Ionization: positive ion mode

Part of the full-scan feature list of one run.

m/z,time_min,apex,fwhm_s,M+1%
616.580,16.90,2.3e1,4,-
638.660,16.90,1.8e1,4,-
170.102,16.90,1.5e1,3,-
635.638,16.90,1.2e1,2,-
605.576,16.90,1.2e1,4,-
494.480,16.90,1.1e1,8,-
129.988,16.91,1.5e1,4,-
590.569,16.92,2.5e1,5,-
560.512,16.92,1.6e1,4,-
549.498,16.92,1.5e1,6,-
626.587,16.92,1.1e1,4,-
606.585,16.93,3.2e1,9,-
568.578,16.93,2.9e1,10,-
588.547,16.93,2.1e1,7,-
524.528,16.93,1.7e1,10,-
524.510,16.94,2.7e1,5,-
549.518,16.94,1.4e1,7,-
619.589,16.95,1.8e1,4,-
141.961,16.95,1.7e1,6,-
482.403,16.95,1.4e1,4,-
674.687,16.95,1.0e1,4,-
543.448,16.95,9.1e0,4,-
149.929,16.95,8.1e0,6,-
592.578,16.95,3.6e1,9,-
594.595,16.96,3.3e1,5,-
621.615,16.96,1.6e1,4,-
147.934,16.96,1.3e1,6,-
547.497,16.96,9.1e0,5,-
170.093,16.96,8.1e0,3,-
566.571,16.97,3.2e1,7,-
538.542,16.98,2.4e1,5,-
540.536,16.98,1.7e1,5,-
628.599,16.98,1.6e1,4,-
136.025,16.98,1.2e1,22,-
607.627,16.98,9.9e0,3,-
102.090,16.99,1.7e1,7,-
149.028,16.99,1.2e1,6,-
670.621,16.99,1.2e1,8,-
240.235,16.99,1.2e1,3,-
431.309,16.99,9.7e0,4,-
679.735,16.99,7.0e0,3,-
229.201,17.00,4.1e1,3,-
209.158,17.00,2.3e1,4,-
659.645,17.00,8.1e0,5,-
193.162,17.01,3.3e1,5,-
175.151,17.01,2.4e1,4,-
393.309,17.01,2.1e1,4,-
698.658,17.01,2.0e1,4,-
105.957,17.01,1.1e1,18,-
583.491,17.01,9.1e0,6,-
441.302,17.01,2.1e1,3,-
604.591,17.03,3.1e1,4,-
658.627,17.03,1.8e1,4,-
111.020,17.03,1.7e1,13,-
141.966,17.03,1.6e1,4,-
647.631,17.03,1.4e1,3,-
590.556,17.04,3.8e1,8,-
602.556,17.04,2.6e1,3,-
662.668,17.04,2.5e1,5,-
259.162,17.04,1.6e1,4,-
533.516,17.04,8.6e0,4,-
578.577,17.05,3.3e1,3,-
616.582,17.05,3.0e1,5,-
692.719,17.05,1.5e1,6,-
538.520,17.06,2.5e1,4,-
546.501,17.06,1.6e1,6,-
648.645,17.06,3.8e1,8,-
554.567,17.06,3.2e1,9,-
215.130,17.06,3.1e1,2,-
619.461,17.06,2.1e1,5,-
579.572,17.06,1.6e1,6,-
173.085,17.06,1.3e1,6,-
315.180,17.06,1.0e1,5,-
552.550,17.07,3.7e1,3,-
610.624,17.07,3.7e1,7,-
355.287,17.07,3.5e1,6,-
624.629,17.07,3.0e1,4,-
522.512,17.07,1.8e1,4,-
438.395,17.07,1.3e1,5,-
686.654,17.08,1.7e1,6,-
552.540,17.09,3.6e1,5,-
650.650,17.09,2.5e1,5,-
654.597,17.09,1.5e1,6,-
659.636,17.09,1.1e1,3,-
688.681,17.10,2.3e1,5,-
535.516,17.10,1.9e1,5,-
259.156,17.10,1.3e1,6,-
441.313,17.11,2.2e1,7,-
184.986,17.11,9.1e0,3,-
594.598,17.12,4.1e1,5,-
590.571,17.12,3.3e1,8,-
634.624,17.12,3.2e1,7,-
393.304,17.12,2.3e1,5,-
482.426,17.12,2.0e1,3,-
591.554,17.12,1.8e1,4,-
496.494,17.12,1.3e1,6,-
511.518,17.12,1.1e1,4,-
146.985,17.12,3.8e1,9,-
632.611,17.12,3.4e1,16,-
630.593,17.12,3.3e1,11,-
676.670,17.12,2.9e1,9,-
747.528,17.12,2.4e1,7,-
621.622,17.12,2.0e1,5,-
628.565,17.12,1.9e1,5,-
498.487,17.12,1.1e1,5,-
304.975,17.12,1.0e1,5,-
736.559,17.13,2.5e1,4,-
512.514,17.13,2.0e1,4,-
603.557,17.13,2.0e1,5,-
649.631,17.13,1.9e1,6,-
718.737,17.13,1.6e1,5,-
580.582,17.14,4.2e1,13,-
622.632,17.14,3.8e1,11,-
646.633,17.14,2.7e1,4,-
678.680,17.14,2.3e1,4,-
229.147,17.14,2.0e1,7,-
653.685,17.14,2.0e1,5,-
542.569,17.15,1.7e1,3,-
443.341,17.16,3.9e1,6,-
548.511,17.16,3.0e1,9,-
672.654,17.16,2.3e1,4,-
625.650,17.16,1.7e1,6,-
710.541,17.17,2.2e1,6,-
603.571,17.17,1.6e1,5,-
583.600,17.17,1.6e1,4,-
215.129,17.17,2.2e1,4,-
600.555,17.17,1.4e1,6,-
505.425,17.17,1.0e1,5,-
419.323,17.18,3.2e1,8,-
579.571,17.18,2.1e1,3,-
539.533,17.18,2.1e1,11,-
593.587,17.18,2.0e1,4,-
563.528,17.18,1.8e1,4,-
595.594,17.19,3.2e1,9,-
524.509,17.19,2.8e1,2,-
158.965,17.19,2.2e1,8,-
589.548,17.19,1.9e1,4,-
701.220,17.19,1.0e1,4,-
149.028,17.19,9.1e0,5,-
686.203,17.20,2.6e1,6,-
541.556,17.20,1.2e1,4,-
596.615,17.21,3.7e1,5,-
638.650,17.21,3.0e1,15,-
651.672,17.21,1.7e1,7,-
378.340,17.21,1.2e1,5,-
610.624,17.22,4.2e1,4,-
698.226,17.22,3.5e1,5,54
636.642,17.22,3.3e1,7,-
621.617,17.22,2.4e1,6,-
672.632,17.22,2.2e1,7,-
523.490,17.22,2.2e1,3,-
644.602,17.22,2.1e1,5,-
129.990,17.22,2.0e1,9,-
406.323,17.22,2.0e1,10,-
679.694,17.22,2.0e1,4,-
506.487,17.22,1.4e1,4,-
124.086,17.22,1.2e1,19,-
550.533,17.23,3.9e1,7,-
634.635,17.23,3.5e1,7,-
650.660,17.23,3.3e1,8,-
609.614,17.23,2.9e1,8,-
510.506,17.23,1.9e1,4,-
532.476,17.23,1.9e1,4,-
111.019,17.23,1.5e1,4,-
719.708,17.23,1.0e1,5,-
473.358,17.23,9.8e0,3,-
170.094,17.23,9.6e0,5,-
524.516,17.23,3.5e1,11,-
684.205,17.23,3.4e1,8,-
600.538,17.23,1.8e1,4,-
619.589,17.23,1.8e1,4,-
604.575,17.24,4.1e1,8,-
552.546,17.24,4.0e1,5,-
265.965,17.24,3.3e1,14,-
553.541,17.25,2.0e1,3,-
391.286,17.25,1.9e1,4,-
535.486,17.25,1.7e1,8,-
528.551,17.25,1.2e1,7,-
157.083,17.25,1.1e1,4,-
158.968,17.26,2.4e1,5,-
512.510,17.26,1.7e1,3,-
732.717,17.26,1.0e1,7,-
618.593,17.27,3.4e1,4,-
550.524,17.27,3.3e1,6,-
666.661,17.27,2.1e1,6,-
532.484,17.27,1.8e1,4,-
514.533,17.27,1.8e1,4,-
558.500,17.27,1.3e1,4,-
490.422,17.27,7.1e0,4,-
592.582,17.28,4.2e1,6,62
429.323,17.28,1.2e1,4,-
566.564,17.28,4.1e1,12,-
602.564,17.28,3.1e1,5,58
663.660,17.28,2.3e1,3,-
649.630,17.28,1.7e1,4,-
525.517,17.28,1.7e1,17,-
536.515,17.29,3.0e1,15,-
561.504,17.29,2.5e1,7,-
690.679,17.29,2.1e1,5,-
706.713,17.29,1.2e1,4,-
548.516,17.30,2.7e1,12,-
616.571,17.30,2.4e1,5,-
664.447,17.30,8.1e0,4,-
646.618,17.31,2.7e1,6,-
510.511,17.31,2.3e1,5,47
586.521,17.31,1.5e1,4,-
558.486,17.31,1.5e1,5,-
438.381,17.31,1.3e1,4,-
712.665,17.31,9.1e0,4,-
480.456,17.31,8.6e0,4,-
622.632,17.32,3.7e1,4,-
638.660,17.32,2.8e1,5,-
624.643,17.32,2.7e1,4,-
452.408,17.32,1.8e1,4,-
718.731,17.32,1.5e1,5,-
604.575,17.33,3.6e1,4,-
103.958,17.33,2.5e1,32,-
577.548,17.33,1.8e1,7,-
730.722,17.33,1.7e1,4,-
111.021,17.33,1.1e1,5,-
449.390,17.33,5.8e0,3,-
604.594,17.34,3.2e1,3,-
595.606,17.34,1.9e1,3,-
589.554,17.34,1.5e1,4,-
698.225,17.34,1.0e1,3,-
590.569,17.34,3.5e1,3,-
504.468,17.34,8.1e0,4,-
368.321,17.34,7.1e0,3,-
623.621,17.35,2.8e1,10,-
551.523,17.35,1.9e1,4,-
105.954,17.35,1.7e1,3,-
583.593,17.35,1.7e1,5,-
684.215,17.35,1.3e1,4,-
596.621,17.36,3.5e1,2,-
531.376,17.36,2.4e1,5,-
678.674,17.36,2.1e1,5,-
605.576,17.36,1.8e1,3,-
391.284,17.36,1.6e1,7,-
567.566,17.36,1.3e1,3,-
527.450,17.36,1.0e1,6,-
315.186,17.36,1.0e1,5,-
655.656,17.36,6.1e0,4,-
579.573,17.37,2.3e1,5,-
560.503,17.37,2.3e1,5,-
658.629,17.37,2.2e1,4,-
173.081,17.37,1.7e1,6,-
556.591,17.37,1.3e1,8,-
679.691,17.37,1.2e1,9,-
478.437,17.37,7.9e0,4,-
563.525,17.38,2.1e1,8,-
547.506,17.38,1.7e1,3,-
157.084,17.38,1.0e1,4,-
146.985,17.39,4.2e1,9,-
512.503,17.39,2.1e1,4,-
546.493,17.39,2.0e1,6,-
594.588,17.39,3.9e1,5,-
700.663,17.39,1.5e1,3,-
105.959,17.39,1.2e1,5,-
582.602,17.40,3.3e1,7,-
660.639,17.40,2.9e1,7,-
441.303,17.40,2.2e1,6,-
581.593,17.40,1.9e1,6,-
733.738,17.40,6.1e0,3,-
684.642,17.41,1.2e1,4,-
652.674,17.42,2.6e1,8,-
535.500,17.42,1.7e1,3,-
507.459,17.42,1.3e1,5,-
595.594,17.43,2.2e1,5,-
593.593,17.43,2.0e1,5,-
528.555,17.43,1.1e1,5,-
701.660,17.43,1.0e1,4,-
274.179,17.43,8.1e0,4,-
265.966,17.44,3.0e1,7,-
624.650,17.44,3.0e1,13,-
554.574,17.45,3.4e1,3,-
579.556,17.45,3.2e1,7,-
649.656,17.45,2.4e1,4,-
602.553,17.45,2.3e1,3,-
250.181,17.45,2.0e1,3,-
124.082,17.45,1.4e1,5,-
217.108,17.45,2.9e1,3,-
549.520,17.45,2.2e1,5,-
391.291,17.45,1.5e1,3,-
136.034,17.45,9.1e0,4,-
259.151,17.46,1.3e1,2,-
147.936,17.46,1.2e1,7,-
158.967,17.47,3.2e1,11,-
604.577,17.47,3.0e1,8,-
644.614,17.47,2.7e1,4,-
672.647,17.47,2.4e1,7,-
111.022,17.47,1.3e1,4,-
506.475,17.47,1.3e1,5,-
531.459,17.47,1.2e1,4,-
186.148,17.47,6.1e0,4,-
355.286,17.48,2.2e1,7,-
406.337,17.48,1.6e1,7,-
558.496,17.48,1.2e1,4,-
623.504,17.48,1.1e1,5,-
754.719,17.48,8.1e0,4,-
552.560,17.49,3.5e1,7,-
635.631,17.49,2.2e1,9,-
546.500,17.49,2.0e1,3,-
663.464,17.49,1.8e1,9,-
229.149,17.49,1.3e1,4,-
107.969,17.49,9.1e0,4,-
215.123,17.50,2.4e1,8,-
591.577,17.50,2.0e1,4,-
726.702,17.50,1.0e1,6,-
728.686,17.50,8.9e0,4,-
494.494,17.50,6.1e0,3,-
576.552,17.50,3.4e1,2,-
562.522,17.50,3.2e1,9,-
413.265,17.50,3.0e1,5,-
692.705,17.50,2.2e1,4,-
548.517,17.50,2.2e1,4,-
554.561,17.50,2.1e1,2,-
643.603,17.50,1.6e1,7,-
528.464,17.50,6.7e0,5,-
662.667,17.51,3.1e1,4,-
526.550,17.51,2.4e1,3,-
704.709,17.51,1.8e1,5,-
539.552,17.51,1.8e1,3,-
550.535,17.52,3.5e1,11,-
616.567,17.52,2.5e1,6,-
636.644,17.53,3.7e1,7,-
590.560,17.53,3.5e1,5,-
588.552,17.53,2.6e1,10,58
619.616,17.53,1.4e1,3,-
401.932,17.53,1.3e1,3,-
509.475,17.53,1.0e1,4,-
522.504,17.54,2.8e1,6,-
583.594,17.54,1.7e1,4,-
518.456,17.54,1.5e1,6,-
124.092,17.54,1.4e1,3,-
500.510,17.54,1.3e1,5,-
105.950,17.54,8.3e0,4,-
632.611,17.55,3.8e1,15,-
661.626,17.55,1.5e1,4,-
578.575,17.56,3.3e1,4,-
215.132,17.56,2.2e1,3,-
644.608,17.56,2.0e1,2,-
535.506,17.56,1.8e1,3,-
688.671,17.56,1.7e1,3,-
610.621,17.56,3.5e1,6,-
520.481,17.56,1.2e1,5,-
626.600,17.57,1.8e1,5,-
677.695,17.57,1.7e1,3,-
112.088,17.57,1.6e1,15,-
519.469,17.57,1.1e1,3,-
186.153,17.58,1.3e1,4,-
136.024,17.58,8.1e0,4,-
648.635,17.59,3.2e1,8,-
676.662,17.59,2.1e1,5,-
533.486,17.59,2.1e1,7,-
232.021,17.59,1.2e1,7,-
710.685,17.59,9.1e0,4,-
413.276,17.60,3.0e1,10,-
217.104,17.60,2.5e1,5,-
592.838,17.60,5.6e0,4,-
229.150,17.61,1.3e1,4,-
393.296,17.61,1.2e1,3,-
107.971,17.61,8.1e0,4,-
401.943,17.61,2.7e1,2,-
326.881,17.61,2.6e1,7,-
534.506,17.61,2.0e1,9,-
672.656,17.61,1.8e1,4,-
718.716,17.61,1.3e1,3,-
575.418,17.61,1.2e1,6,-
525.507,17.61,1.0e1,6,-
574.528,17.62,2.4e1,6,-
642.594,17.62,1.8e1,4,-
596.605,17.63,3.5e1,10,-
741.874,17.63,1.8e1,4,-
190.989,17.63,1.7e1,5,-
355.282,17.63,1.3e1,5,-
705.827,17.63,1.2e1,4,-
498.899,17.64,3.8e1,7,-
568.569,17.64,3.0e1,4,-
638.656,17.64,2.9e1,5,-
540.548,17.64,2.8e1,15,-
660.632,17.64,2.8e1,6,-
616.579,17.64,2.8e1,10,-
702.679,17.64,2.2e1,4,-
565.558,17.64,1.8e1,3,-
243.118,17.64,1.0e1,7,-
604.587,17.65,3.5e1,6,-
129.990,17.65,3.3e1,11,-
684.638,17.65,1.4e1,5,-
536.504,17.66,2.6e1,6,-
597.604,17.66,1.5e1,3,-
694.723,17.66,1.2e1,5,-
834.753,17.66,1.1e1,6,-
588.556,17.67,2.3e1,4,-
522.492,17.67,2.2e1,6,-
704.717,17.67,1.9e1,4,-
544.475,17.67,1.4e1,4,-
495.459,17.67,1.1e1,8,-
550.530,17.67,4.3e1,9,-
548.517,17.67,2.2e1,5,-
603.551,17.67,2.1e1,3,-
